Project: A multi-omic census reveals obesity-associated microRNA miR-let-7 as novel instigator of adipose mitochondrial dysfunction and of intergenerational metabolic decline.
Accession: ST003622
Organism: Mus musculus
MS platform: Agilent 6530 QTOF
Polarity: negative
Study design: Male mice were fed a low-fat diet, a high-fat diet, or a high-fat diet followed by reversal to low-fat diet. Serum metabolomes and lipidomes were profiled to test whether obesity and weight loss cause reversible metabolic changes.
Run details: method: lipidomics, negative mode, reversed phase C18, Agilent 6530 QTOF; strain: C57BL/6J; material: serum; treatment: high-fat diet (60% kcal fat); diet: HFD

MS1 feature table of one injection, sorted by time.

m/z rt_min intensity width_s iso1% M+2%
563.467 5.63 1.4e3 6 40 -
291.010 5.64 2.9e3 10 - -
400.148 5.64 2.4e3 16 - -
121.032 5.64 2.0e3 7 - -
269.094 5.64 1.9e3 28 - -
276.995 5.64 1.8e3 8 - -
340.129 5.64 1.8e3 17 - -
422.135 5.64 1.7e3 6 - -
61.991 5.64 1.6e3 9 - -
159.980 5.64 1.2e3 17 - -
101.005 5.65 2.0e3 25 - -
341.114 5.65 1.9e3 11 - -
269.248 5.65 1.8e3 30 - -
151.002 5.65 1.7e3 14 - -
551.034 5.65 1.5e3 6 - -
335.036 5.65 1.4e3 10 - -
539.000 5.65 1.2e3 12 - -
138.023 5.65 1.1e3 39 - -
874.594 5.65 1.1e3 4 - -
1032.613 5.65 1.1e3 11 - -
627.020 5.66 1.1e3 8 - -
225.010 5.67 2.1e3 15 - -
499.174 5.67 1.2e3 9 - -
253.035 5.67 1.9e3 13 - -
285.185 5.67 1.8e3 11 - -
309.179 5.67 1.8e3 10 - -
880.600 5.67 1.7e3 19 56 -
254.221 5.67 1.4e3 10 - -
353.210 5.67 1.3e3 14 - -
780.521 5.68 2.2e3 6 53 -
1482.896 5.68 1.7e3 6 89 43
776.551 5.68 1.5e3 4 59 -
116.975 5.68 1.3e3 14 - -
155.032 5.68 1.2e3 8 - -
321.004 5.68 1.1e3 8 - -
992.527 5.69 2.6e3 5 58 -
858.544 5.69 1.8e3 4 - -
902.584 5.69 1.3e3 5 - -
834.530 5.70 1.3e3 5 - -
857.610 5.71 1.9e3 12 - -
886.522 5.71 1.7e3 4 - -
284.271 5.71 1.4e3 6 - -
1172.617 5.71 1.1e3 5 58 -
650.498 5.72 2.7e3 6 41 -
1090.615 5.72 2.4e3 5 61 -
572.482 5.72 2.4e3 5 39 34
778.593 5.72 1.9e3 7 50 -
283.034 5.72 1.8e3 6 - -
217.123 5.72 1.8e3 5 - -
934.611 5.72 1.5e3 5 57 -
886.538 5.72 1.4e3 4 69 -
1166.601 5.72 1.3e3 5 70 -
798.530 5.72 1.3e3 8 61 -
647.452 5.72 1.1e3 5 - -
1084.596 5.72 1.6e3 6 64 -
753.526 5.72 1.5e3 4 45 -
776.535 5.73 1.3e3 4 - -
156.031 5.75 1.3e3 22 - -
203.031 5.75 1.2e3 8 - -
582.510 5.76 2.8e3 6 47 -
788.621 5.77 2.3e3 9 50 -
1534.110 5.77 1.2e3 5 78 49
653.471 5.79 2.3e3 7 - -
806.534 5.79 2.2e3 9 49 -
821.568 5.79 1.9e3 4 - -
335.224 5.79 1.3e3 6 - -
639.567 5.79 1.1e3 10 - -
849.607 5.80 1.2e3 9 - -
900.606 5.81 2.0e3 3 - -
867.642 5.81 1.2e3 11 - -
896.618 5.82 1.7e3 8 - -
212.099 5.82 1.3e3 9 - -
236.974 5.83 2.1e3 12 - -
878.604 5.83 1.9e3 10 53 -
155.007 5.83 1.8e3 6 - -
309.182 5.83 1.8e3 6 - -
584.511 5.83 1.1e3 8 - -
929.627 5.84 3.0e3 13 42 22
946.581 5.84 1.8e3 9 68 -
879.599 5.84 1.3e3 8 - -
239.095 5.84 1.2e3 4 - -
812.625 5.85 3.0e3 7 75 -
294.182 5.85 1.7e3 77 - -
104.038 5.85 1.2e3 13 - -
135.032 5.86 1.8e3 14 - -
873.609 5.86 1.2e3 6 - -
176.059 5.86 1.2e3 18 - -
819.611 5.87 1.9e3 7 - -
195.089 5.87 1.2e3 6 - -
802.613 5.87 1.1e3 12 81 -
900.623 5.88 1.5e3 4 - -
203.031 5.90 1.5e3 8 - -
1026.595 5.91 2.8e3 11 65 -
873.621 5.91 1.4e3 6 - -
489.284 5.92 1.4e3 6 - -
833.586 5.92 1.3e3 4 - -
467.413 5.94 1.2e3 14 - -
489.395 5.95 3.4e3 6 35 -
101.007 5.95 1.9e3 4 - -
736.529 5.95 1.7e3 14 50 -
212.103 5.95 1.5e3 4 - -
1114.616 5.95 1.2e3 9 69 -
740.604 5.96 2.7e3 6 59 -
918.621 5.96 2.3e3 7 - -
511.353 5.96 1.7e3 84 - -
195.083 5.96 1.1e3 7 - -
202.035 5.96 1.1e3 4 - -
341.118 5.96 1.1e3 7 - -
800.625 5.96 2.3e3 7 53 -
1108.598 5.96 1.5e3 8 - -
778.619 5.97 2.1e3 8 61 -
976.624 5.98 2.6e3 8 63 40
155.003 5.98 2.2e3 33 - -
838.640 5.98 1.9e3 7 55 -
143.996 5.98 1.8e3 6 - -
988.553 5.98 1.5e3 7 65 -
982.532 5.98 1.4e3 5 - -
212.098 5.98 1.4e3 8 - -
1002.609 5.98 1.3e3 6 - -
919.625 5.98 1.3e3 8 - -
253.034 5.98 1.2e3 6 - -
113.102 5.98 1.1e3 4 - -
906.552 5.99 3.0e3 6 57 29
622.542 5.99 1.9e3 7 53 -
1009.620 5.99 1.4e3 11 - -
925.654 5.99 1.3e3 2 - -
902.602 6.00 3.3e3 5 - -
628.552 6.00 2.4e3 6 - -
269.093 6.00 1.8e3 9 - -
288.019 6.00 1.6e3 4 - -
294.184 6.00 1.3e3 5 - -
652.513 6.01 2.1e3 5 52 -
538.521 6.01 2.1e3 7 40 -
269.244 6.01 1.6e3 9 - -
584.528 6.01 1.2e3 6 - -
369.302 6.01 2.4e3 7 - -
652.519 6.01 2.1e3 6 52 -
564.439 6.01 1.4e3 7 - -
309.184 6.01 1.3e3 6 - -
574.497 6.01 1.3e3 6 - -
577.456 6.01 1.2e3 7 - -
577.449 6.02 1.4e3 9 - -
629.554 6.02 1.1e3 8 - -
760.529 6.03 3.2e3 7 59 -
637.470 6.03 1.5e3 6 - -
159.981 6.03 1.1e3 9 - -
1012.555 6.04 2.7e3 6 - -
288.013 6.04 1.5e3 3 - -
254.223 6.04 1.3e3 38 - -
381.300 6.04 1.2e3 7 - -
597.351 6.04 1.1e3 18 - -
878.559 6.05 2.1e3 6 56 -
770.597 6.05 2.1e3 7 60 -
1006.539 6.05 1.5e3 7 61 -
796.587 6.05 2.5e3 10 - -
818.591 6.05 1.9e3 10 - -
219.008 6.05 1.2e3 42 - -
830.534 6.06 1.3e3 3 - -
195.090 6.06 1.2e3 4 - -
672.576 6.06 1.1e3 6 - -
563.448 6.07 2.8e3 3 - -
1028.611 6.07 2.5e3 9 55 28
1013.557 6.07 1.7e3 7 - -
696.543 6.07 1.6e3 7 60 -
874.611 6.07 1.5e3 4 - -
955.626 6.07 1.3e3 8 - -
467.408 6.07 1.2e3 8 - -
475.407 6.08 2.9e3 13 - -
797.589 6.08 1.5e3 8 - -
1110.617 6.08 1.5e3 9 83 -
1192.615 6.08 1.3e3 9 76 -
393.376 6.08 1.3e3 10 - -
1189.758 6.08 1.2e3 5 74 -
900.620 6.08 1.1e3 6 70 -
826.635 6.08 1.1e3 3 - -
1116.630 6.09 2.3e3 7 57 24
773.530 6.09 1.3e3 5 - -
580.531 6.09 1.2e3 11 - -
782.535 6.09 1.1e3 8 - -
225.008 6.10 2.3e3 14 - -
283.034 6.10 1.9e3 14 - -
856.613 6.10 1.4e3 6 63 -
1198.629 6.10 1.2e3 4 57 -
610.542 6.10 2.4e3 6 - -
798.639 6.10 2.1e3 6 51 -
225.011 6.10 1.7e3 4 - -
855.628 6.10 1.1e3 4 - -
940.627 6.11 1.7e3 9 - -
762.543 6.11 1.5e3 18 49 -
565.448 6.13 2.9e3 5 33 -
288.014 6.13 2.0e3 5 - -
702.545 6.14 3.1e3 8 47 -
291.199 6.14 2.0e3 7 - -
352.216 6.14 1.9e3 59 - -
309.180 6.14 1.8e3 18 - -
171.134 6.14 1.6e3 13 - -
241.218 6.14 1.6e3 7 - -
941.633 6.14 1.2e3 8 - -
925.661 6.15 3.3e3 8 - -
283.035 6.15 1.8e3 5 - -
